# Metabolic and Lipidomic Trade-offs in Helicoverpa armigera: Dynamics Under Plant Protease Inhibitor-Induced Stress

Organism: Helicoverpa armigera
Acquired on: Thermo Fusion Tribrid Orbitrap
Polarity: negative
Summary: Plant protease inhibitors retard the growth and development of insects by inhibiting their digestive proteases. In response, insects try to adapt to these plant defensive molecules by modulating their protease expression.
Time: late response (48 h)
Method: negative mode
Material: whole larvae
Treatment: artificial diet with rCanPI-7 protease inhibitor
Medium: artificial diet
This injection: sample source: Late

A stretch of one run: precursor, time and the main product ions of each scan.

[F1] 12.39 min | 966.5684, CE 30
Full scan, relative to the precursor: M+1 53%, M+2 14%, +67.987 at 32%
# above 30% of base peak
112.986
# 5-30%
279.233
# below 5%
106.000,116.054,180.973,301.266,378.862,406.496,434.319,621.132

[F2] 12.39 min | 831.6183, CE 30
# above 30% of base peak
279.233,280.236,283.264,771.603
# 5-30%
168.043,281.249,282.252,284.268
# below 5%
508.341,509.344

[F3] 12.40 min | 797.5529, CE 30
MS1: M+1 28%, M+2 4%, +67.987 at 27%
# above 30% of base peak
279.233,281.249,282.252
# 5-30%
280.236,464.315,465.319,729.564
# below 5%
140.012,253.217,447.309

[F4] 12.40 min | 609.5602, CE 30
# above 30% of base peak
533.513,563.553,609.566
# 5-30%
78.031,91.013,168.985,333.659,422.041,490.265,586.700

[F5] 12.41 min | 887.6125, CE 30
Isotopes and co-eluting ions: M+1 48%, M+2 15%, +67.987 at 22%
# above 30% of base peak
112.986
# 5-30%
341.790,406.753,406.781,494.860,759.600
# below 5%
89.906,101.139

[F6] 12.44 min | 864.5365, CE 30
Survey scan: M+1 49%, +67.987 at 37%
# above 30% of base peak
281.249,728.560
# 5-30%
279.233,464.314
# below 5%
83.097,280.236,446.306,466.333,535.839,672.863

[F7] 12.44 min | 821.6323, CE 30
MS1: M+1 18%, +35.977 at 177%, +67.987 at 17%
# above 30% of base peak
168.043,761.612
# 5-30%
78.959,277.217,278.221,279.233,280.236,281.249,283.264,771.598

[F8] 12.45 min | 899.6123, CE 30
# above 30% of base peak
112.986
# 5-30%
148.819,148.831,148.838,148.851,771.605
# below 5%
148.825,148.844,148.857,280.237

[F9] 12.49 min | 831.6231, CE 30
# above 30% of base peak
168.043,279.233,280.236,283.264,771.604
# 5-30%
281.249,282.252,284.268,509.344
# below 5%
78.959

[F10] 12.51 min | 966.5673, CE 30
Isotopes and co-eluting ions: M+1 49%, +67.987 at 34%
# above 30% of base peak
112.985
# 5-30%
77.044,148.836,148.848,187.234,457.704,517.800,606.339,625.114

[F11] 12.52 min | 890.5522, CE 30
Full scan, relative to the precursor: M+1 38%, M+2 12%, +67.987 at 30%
# above 30% of base peak
279.233
# 5-30%
492.346,754.576
# below 5%
112.985,277.218,281.249,474.336

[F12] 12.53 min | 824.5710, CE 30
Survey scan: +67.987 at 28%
# above 30% of base peak
279.233,280.237
# 5-30%
281.237,492.346,493.350,494.353,756.581
# below 5%
277.218,548.046,764.625

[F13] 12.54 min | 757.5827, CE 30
# above 30% of base peak
279.233,280.237,281.237
# 5-30%
282.241,282.253,493.351,494.353,757.586
# below 5%
492.347,495.357

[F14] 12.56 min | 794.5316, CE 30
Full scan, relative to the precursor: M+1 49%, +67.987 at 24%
# above 30% of base peak
279.233
# 5-30%
281.249,464.315,726.545
# below 5%
129.967,166.159,255.233,446.304,742.597,777.942

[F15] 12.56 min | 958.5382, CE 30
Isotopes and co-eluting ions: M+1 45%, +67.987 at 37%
# above 30% of base peak
279.233,754.576
# 5-30%
112.985,492.347
# below 5%
327.719,406.785,508.270,550.415,681.658,777.301

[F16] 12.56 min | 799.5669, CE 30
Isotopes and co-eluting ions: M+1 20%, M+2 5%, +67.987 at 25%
# above 30% of base peak
281.249,282.252
# 5-30%
253.218,254.221,338.314,449.323,467.333,731.580
# below 5%
334.333,794.432

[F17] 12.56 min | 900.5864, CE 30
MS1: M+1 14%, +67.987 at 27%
# above 30% of base peak
112.986
# 5-30%
113.881,122.913,160.023,204.080,281.140,460.296,568.553,644.983,747.111

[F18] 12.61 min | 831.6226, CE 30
# above 30% of base peak
279.233,280.237,283.264,771.604
# 5-30%
168.043,281.249,282.252,284.268
# below 5%
508.339,509.344

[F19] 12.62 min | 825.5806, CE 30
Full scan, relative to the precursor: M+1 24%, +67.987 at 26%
# above 30% of base peak
279.233,280.236
# 5-30%
494.363,495.364,757.594
# below 5%
280.210,281.239,476.353,477.356,753.061

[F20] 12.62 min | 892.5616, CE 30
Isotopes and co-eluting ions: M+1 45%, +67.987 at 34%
# above 30% of base peak
279.233,756.591
# 5-30%
280.237,494.362
# below 5%
112.985,281.238,476.354,525.747,644.384,878.672

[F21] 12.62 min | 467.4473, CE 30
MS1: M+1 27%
# above 30% of base peak
149.825,467.447
# 5-30%
75.958,83.944,142.858

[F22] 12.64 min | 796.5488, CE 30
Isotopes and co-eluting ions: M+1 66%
# above 30% of base peak
279.233,281.249
# 5-30%
464.316,728.563
# below 5%
173.873,253.217,255.233,280.237,337.312,446.305

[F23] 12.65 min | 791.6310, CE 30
# above 30% of base peak
731.606
# 5-30%
168.043,741.592
# below 5%
78.959,141.926,451.713,645.719,648.663,672.222,706.550

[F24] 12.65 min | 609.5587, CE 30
# above 30% of base peak
148.813,148.823,148.833,148.843,148.853,563.553,609.566
# 5-30%
279.234,283.265,393.419

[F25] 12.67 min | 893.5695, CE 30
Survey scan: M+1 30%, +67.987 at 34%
# above 30% of base peak
279.233,280.237,757.594
# 5-30%
82.076,104.954,115.951,141.849,494.360,783.384,801.209

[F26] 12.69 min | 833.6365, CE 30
# above 30% of base peak
281.249,282.252,283.264
# 5-30%
168.043,284.268,773.617
# below 5%
224.069,255.233,508.342,509.344

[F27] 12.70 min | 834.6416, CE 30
# above 30% of base peak
168.043,281.249,282.252,284.268,774.622
# 5-30%
78.959,283.254,283.265,285.271
# below 5%
509.346

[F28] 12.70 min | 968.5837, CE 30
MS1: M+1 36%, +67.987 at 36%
# above 30% of base peak
112.986
# 5-30%
406.682
# below 5%
95.098,152.918,266.750,281.248,528.715,570.670,891.930

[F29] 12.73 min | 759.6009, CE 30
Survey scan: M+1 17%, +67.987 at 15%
# above 30% of base peak
279.233,280.236,281.238
# 5-30%
107.991,282.241,297.281,462.216,496.368,508.824,543.545

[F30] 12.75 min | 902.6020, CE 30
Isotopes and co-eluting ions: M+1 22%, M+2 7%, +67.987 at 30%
# above 30% of base peak
112.985
# 5-30%
279.234,280.218,318.876,406.437,414.202,774.621,889.855

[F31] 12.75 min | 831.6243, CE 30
# above 30% of base peak
279.233,280.236,283.264
# 5-30%
168.043,281.249,282.252,284.268,771.601
# below 5%
508.342,509.343

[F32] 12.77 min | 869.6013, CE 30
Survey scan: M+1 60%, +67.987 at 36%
# above 30% of base peak
112.985,148.823,148.833,148.843,741.590
# 5-30%
148.814,148.852,152.009,352.027,811.423

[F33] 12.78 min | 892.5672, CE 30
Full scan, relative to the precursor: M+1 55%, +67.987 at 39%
# above 30% of base peak
279.233
# 5-30%
494.361,756.591
# below 5%
102.956,104.954,112.985,120.100,280.236,355.884,369.302

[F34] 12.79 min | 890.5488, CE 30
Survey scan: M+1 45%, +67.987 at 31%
# above 30% of base peak
279.233,754.575
# 5-30%
102.957,492.347
# below 5%
103.056,104.954,112.985,409.867,474.336,492.282

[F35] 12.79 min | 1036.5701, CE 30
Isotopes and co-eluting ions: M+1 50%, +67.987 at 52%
# above 30% of base peak
112.985
# 5-30%
180.973,759.125,1001.961
# below 5%
466.123,571.705,653.084,749.983,884.531,995.039

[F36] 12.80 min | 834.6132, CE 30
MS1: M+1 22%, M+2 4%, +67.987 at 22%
# above 30% of base peak
281.249,282.252,284.268,774.622
# 5-30%
168.043,283.254,283.264,285.271
# below 5%
509.345,510.346

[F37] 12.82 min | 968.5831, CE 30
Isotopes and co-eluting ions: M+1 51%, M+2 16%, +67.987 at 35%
# above 30% of base peak
112.985
# below 5%
123.139,180.973,252.766,281.250,353.685,391.174,425.945,544.658,945.365

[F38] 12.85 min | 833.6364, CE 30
# above 30% of base peak
281.249,282.252,283.264
# 5-30%
168.043,284.268,773.610
# below 5%
224.069,255.233,508.341,509.344

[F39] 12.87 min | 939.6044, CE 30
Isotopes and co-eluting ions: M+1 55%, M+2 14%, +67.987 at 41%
# above 30% of base peak
112.985
# 5-30%
743.609
# below 5%
94.116,106.861,111.055,216.068,286.106,355.971,472.110

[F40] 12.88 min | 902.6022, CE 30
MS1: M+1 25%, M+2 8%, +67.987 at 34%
# above 30% of base peak
112.985
# 5-30%
75.959,88.039,104.954,114.990,159.109,234.786,416.360,587.436,805.120

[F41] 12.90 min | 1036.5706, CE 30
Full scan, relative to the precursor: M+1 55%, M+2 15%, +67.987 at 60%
# above 30% of base peak
112.986
# 5-30%
144.917,180.973,362.962,409.662,414.155,444.849,661.664,826.884,1022.182

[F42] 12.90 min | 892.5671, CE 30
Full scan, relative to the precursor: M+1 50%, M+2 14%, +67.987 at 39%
# above 30% of base peak
279.233,281.249,756.594
# 5-30%
273.830,280.236,426.952,492.348,494.362,787.175,820.604

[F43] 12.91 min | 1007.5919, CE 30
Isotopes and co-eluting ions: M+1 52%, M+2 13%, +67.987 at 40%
# above 30% of base peak
112.986
# 5-30%
87.970,279.233,285.232,406.962,425.771,593.827,649.598,694.532,972.054

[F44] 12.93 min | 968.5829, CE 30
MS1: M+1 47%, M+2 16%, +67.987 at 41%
# above 30% of base peak
112.986
# 5-30%
407.182
# below 5%
281.250,307.230,358.899,407.149,407.209,414.361,585.391,746.942

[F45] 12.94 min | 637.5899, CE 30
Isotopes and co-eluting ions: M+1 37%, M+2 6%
# above 30% of base peak
529.986,591.584,637.598
# 5-30%
81.985,92.899,177.153,204.840,405.834,413.689

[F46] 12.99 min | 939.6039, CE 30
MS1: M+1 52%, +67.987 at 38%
# above 30% of base peak
112.986
# 5-30%
328.148,743.607
# below 5%
75.084,75.896,95.106,112.896,186.232,224.266,384.418

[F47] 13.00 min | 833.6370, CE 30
# above 30% of base peak
281.249,282.252,283.264
# 5-30%
168.043,284.268,773.609
# below 5%
78.959,224.069,508.341,509.345

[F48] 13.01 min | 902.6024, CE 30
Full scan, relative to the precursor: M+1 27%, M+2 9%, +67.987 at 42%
# above 30% of base peak
112.986,148.833,148.850
# 5-30%
79.871,167.090,174.021,431.349,734.749

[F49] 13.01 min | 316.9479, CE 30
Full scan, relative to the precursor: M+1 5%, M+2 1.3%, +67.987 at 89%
# above 30% of base peak
112.985

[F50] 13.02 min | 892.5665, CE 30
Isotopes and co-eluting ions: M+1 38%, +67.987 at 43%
# above 30% of base peak
279.233,281.249,756.590
# 5-30%
104.954,112.985,234.955,280.236,492.348,770.845,820.255

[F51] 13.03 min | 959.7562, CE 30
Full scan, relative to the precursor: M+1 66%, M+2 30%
# above 30% of base peak
102.956,279.233,280.236,755.579
# 5-30%
108.005,109.917,135.944,406.718,660.212

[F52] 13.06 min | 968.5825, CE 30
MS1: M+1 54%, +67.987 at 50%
# above 30% of base peak
112.985
# 5-30%
207.168,315.878,404.844,435.458

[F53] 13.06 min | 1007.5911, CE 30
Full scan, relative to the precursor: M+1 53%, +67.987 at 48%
# above 30% of base peak
112.986
# 5-30%
81.047,104.905,109.944,195.790,274.867,748.586

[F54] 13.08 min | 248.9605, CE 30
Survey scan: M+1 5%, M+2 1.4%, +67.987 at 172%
# above 30% of base peak
112.985
# below 5%
192.192,198.106

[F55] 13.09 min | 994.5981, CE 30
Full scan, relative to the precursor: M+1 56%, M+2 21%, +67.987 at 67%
# above 30% of base peak
112.985,148.830
# 5-30%
148.813,148.819,148.824,148.837,148.842,148.848,548.207,597.971

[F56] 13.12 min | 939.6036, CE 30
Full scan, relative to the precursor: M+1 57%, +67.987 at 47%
# above 30% of base peak
112.985
# 5-30%
217.779,385.857,408.356,430.174,743.611,799.457,856.518,877.429,896.400

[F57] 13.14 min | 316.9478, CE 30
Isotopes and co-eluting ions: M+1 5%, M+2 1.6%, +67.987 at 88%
# above 30% of base peak
112.985
# below 5%
173.487

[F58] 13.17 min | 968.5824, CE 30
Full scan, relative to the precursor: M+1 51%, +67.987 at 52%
# above 30% of base peak
112.985
# 5-30%
133.068,226.740,270.068,310.112,320.298,326.364,745.537,810.488

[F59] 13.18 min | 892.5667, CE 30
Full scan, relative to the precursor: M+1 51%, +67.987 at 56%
# above 30% of base peak
279.233,281.248,756.589
# 5-30%
242.944,257.964,305.140,343.914,409.883,617.015,683.931

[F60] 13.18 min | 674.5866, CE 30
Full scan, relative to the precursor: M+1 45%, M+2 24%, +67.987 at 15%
# above 30% of base peak
148.814,148.821,148.829,148.838,148.846,148.853,638.609
# 5-30%
148.869,259.950,372.384

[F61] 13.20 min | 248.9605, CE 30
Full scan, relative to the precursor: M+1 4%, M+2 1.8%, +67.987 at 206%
# above 30% of base peak
112.986
# 5-30%
173.487
# below 5%
77.774,91.241,94.626,162.269,172.103

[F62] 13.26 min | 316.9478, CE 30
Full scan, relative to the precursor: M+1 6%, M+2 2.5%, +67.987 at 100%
# above 30% of base peak
112.985
# below 5%
173.491

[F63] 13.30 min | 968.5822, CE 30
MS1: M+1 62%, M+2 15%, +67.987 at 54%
# above 30% of base peak
112.985
# 5-30%
104.889,111.047,371.733,451.927

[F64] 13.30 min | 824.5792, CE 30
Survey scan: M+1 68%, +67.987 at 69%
# above 30% of base peak
279.233,281.249
# 5-30%
179.932,181.896,274.328,302.815,614.409,631.098,683.610,756.598

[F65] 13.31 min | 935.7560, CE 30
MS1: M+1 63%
# above 30% of base peak
108.958,124.125,263.078,289.715,329.706,867.849

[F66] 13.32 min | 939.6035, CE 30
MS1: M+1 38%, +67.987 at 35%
# above 30% of base peak
112.985,148.831,148.838,148.843
# 5-30%
148.814,148.820,148.849,312.019,743.611,849.684

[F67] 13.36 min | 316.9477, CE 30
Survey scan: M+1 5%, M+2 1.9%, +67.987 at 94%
# above 30% of base peak
112.985
# below 5%
173.488

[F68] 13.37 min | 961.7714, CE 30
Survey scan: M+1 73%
# above 30% of base peak
281.249,464.412,482.511,518.301,522.421,522.499,526.938,534.304,557.734,616.555

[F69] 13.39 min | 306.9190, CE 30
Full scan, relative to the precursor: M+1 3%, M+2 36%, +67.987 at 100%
# above 30% of base peak
102.957
# 5-30%
112.985,173.488
# below 5%
75.529,86.424,137.894,299.667

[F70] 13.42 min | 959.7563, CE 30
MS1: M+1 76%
# above 30% of base peak
281.249,311.224,437.053,493.141,499.520,588.529,602.602,634.455,661.592
# 5-30%
320.054

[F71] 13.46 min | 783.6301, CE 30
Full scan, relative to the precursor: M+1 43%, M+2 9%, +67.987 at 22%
# above 30% of base peak
279.233,280.237,737.691
# 5-30%
100.933,216.097,219.007,259.149,402.180,406.319,717.307

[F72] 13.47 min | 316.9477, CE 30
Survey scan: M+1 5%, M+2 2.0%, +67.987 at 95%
# above 30% of base peak
112.985
# below 5%
173.489

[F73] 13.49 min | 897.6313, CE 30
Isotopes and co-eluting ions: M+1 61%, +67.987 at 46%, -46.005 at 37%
# above 30% of base peak
112.985
# 5-30%
87.096,90.955,104.989,107.982,130.099,175.047,191.782,581.512,790.578

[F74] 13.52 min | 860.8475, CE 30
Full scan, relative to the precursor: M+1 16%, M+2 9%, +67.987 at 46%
# above 30% of base peak
112.986,248.961,279.234,316.950
# 5-30%
180.973,280.238,281.250,312.299,406.289,800.633

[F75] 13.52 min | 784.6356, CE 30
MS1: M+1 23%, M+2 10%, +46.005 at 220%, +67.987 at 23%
# above 30% of base peak
279.233,281.249
# 5-30%
83.099,105.017,145.010,240.928,606.203,630.887

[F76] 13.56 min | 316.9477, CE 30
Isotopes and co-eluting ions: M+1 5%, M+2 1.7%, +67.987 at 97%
# above 30% of base peak
112.985
# below 5%
173.488

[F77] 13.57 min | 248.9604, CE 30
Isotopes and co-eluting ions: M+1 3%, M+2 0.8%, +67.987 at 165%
# above 30% of base peak
112.985
# 5-30%
173.490
# below 5%
87.092,102.686,105.632,111.322,134.476,173.481,174.718

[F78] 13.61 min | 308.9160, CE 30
# above 30% of base peak
104.954
# 5-30%
112.985,152.084
# below 5%
83.945,209.154

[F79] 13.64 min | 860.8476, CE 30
# above 30% of base peak
281.249,311.296
# 5-30%
112.985,248.960,279.233,283.265,309.280,316.948,800.620
# below 5%
180.973

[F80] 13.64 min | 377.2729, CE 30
# above 30% of base peak
104.954
# 5-30%
105.886,112.985,265.006,275.769,361.098

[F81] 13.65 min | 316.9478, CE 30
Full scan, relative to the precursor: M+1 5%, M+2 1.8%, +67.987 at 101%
# above 30% of base peak
112.985
# below 5%
173.486

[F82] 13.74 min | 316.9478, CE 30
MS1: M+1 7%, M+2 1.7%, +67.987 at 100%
# above 30% of base peak
112.985

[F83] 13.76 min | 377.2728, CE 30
# above 30% of base peak
104.954
# 5-30%
108.956,112.985,179.229,269.065,272.709,309.831,313.912

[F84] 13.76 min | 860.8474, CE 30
# above 30% of base peak
281.249,311.296
# 5-30%
309.279,800.622
# below 5%
112.985,224.070,248.961,283.264,316.948,536.372

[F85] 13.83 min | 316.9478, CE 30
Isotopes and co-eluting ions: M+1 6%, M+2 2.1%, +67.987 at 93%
# above 30% of base peak
112.985
# below 5%
173.485

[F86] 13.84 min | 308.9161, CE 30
# above 30% of base peak
104.954
# 5-30%
112.985,209.155
# below 5%
93.914,103.949,158.183,159.814

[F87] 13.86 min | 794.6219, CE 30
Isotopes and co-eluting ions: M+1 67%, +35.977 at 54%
# above 30% of base peak
779.600
# 5-30%
219.066,409.434,431.305,764.579,779.677,794.620
# below 5%
102.890,254.925,428.718

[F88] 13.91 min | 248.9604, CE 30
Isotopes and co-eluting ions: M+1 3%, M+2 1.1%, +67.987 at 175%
# above 30% of base peak
112.985
# below 5%
135.182,143.768,173.486,173.494,175.943,182.476,205.159,240.535

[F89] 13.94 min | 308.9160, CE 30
# above 30% of base peak
104.954
# 5-30%
102.956,112.985,209.154
# below 5%
90.007,92.897,246.090,246.110

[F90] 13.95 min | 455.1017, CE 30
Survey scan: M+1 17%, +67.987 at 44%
# above 30% of base peak
112.986
# 5-30%
114.990,125.898,176.199,311.137,341.109,342.970,453.010

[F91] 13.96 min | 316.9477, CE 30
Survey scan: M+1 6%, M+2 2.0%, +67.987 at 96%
# above 30% of base peak
112.985
# below 5%
173.490

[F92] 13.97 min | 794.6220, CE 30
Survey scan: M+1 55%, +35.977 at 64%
# above 30% of base peak
779.599
# 5-30%
219.066,287.129,395.265,427.189,528.319,567.187,750.490,764.575,794.621

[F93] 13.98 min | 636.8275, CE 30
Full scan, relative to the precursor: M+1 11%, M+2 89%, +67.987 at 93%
# above 30% of base peak
92.928,102.957,228.903
# 5-30%
134.013,193.002,238.931,309.805,395.358,489.278,565.142

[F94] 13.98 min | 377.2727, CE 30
# above 30% of base peak
104.954
# 5-30%
94.890,102.957,112.985,162.127,195.871,216.119,265.187,283.780,309.175

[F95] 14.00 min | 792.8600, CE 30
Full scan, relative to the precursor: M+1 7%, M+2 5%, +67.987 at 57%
# above 30% of base peak
112.986,248.961
# 5-30%
108.025,253.757,316.951,387.200,409.456,444.912,627.329,744.520

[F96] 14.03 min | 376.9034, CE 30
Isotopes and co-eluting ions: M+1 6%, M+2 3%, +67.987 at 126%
# above 30% of base peak
104.954
# 5-30%
112.985,173.486
# below 5%
87.206,104.234,175.190,247.419,278.588,298.418

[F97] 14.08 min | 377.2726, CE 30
# above 30% of base peak
104.954
# 5-30%
101.959,102.957,112.985,162.898,206.801,218.176

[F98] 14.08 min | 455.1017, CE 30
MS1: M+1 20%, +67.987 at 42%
# above 30% of base peak
112.985
# 5-30%
126.921,400.755,437.278,449.264

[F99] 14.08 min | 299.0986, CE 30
# above 30% of base peak
94.925,104.954,148.817,148.822,148.828,148.835,148.853,154.947,196.994,239.041

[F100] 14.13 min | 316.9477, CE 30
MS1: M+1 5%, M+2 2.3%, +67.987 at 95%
# above 30% of base peak
112.985
# below 5%
173.485
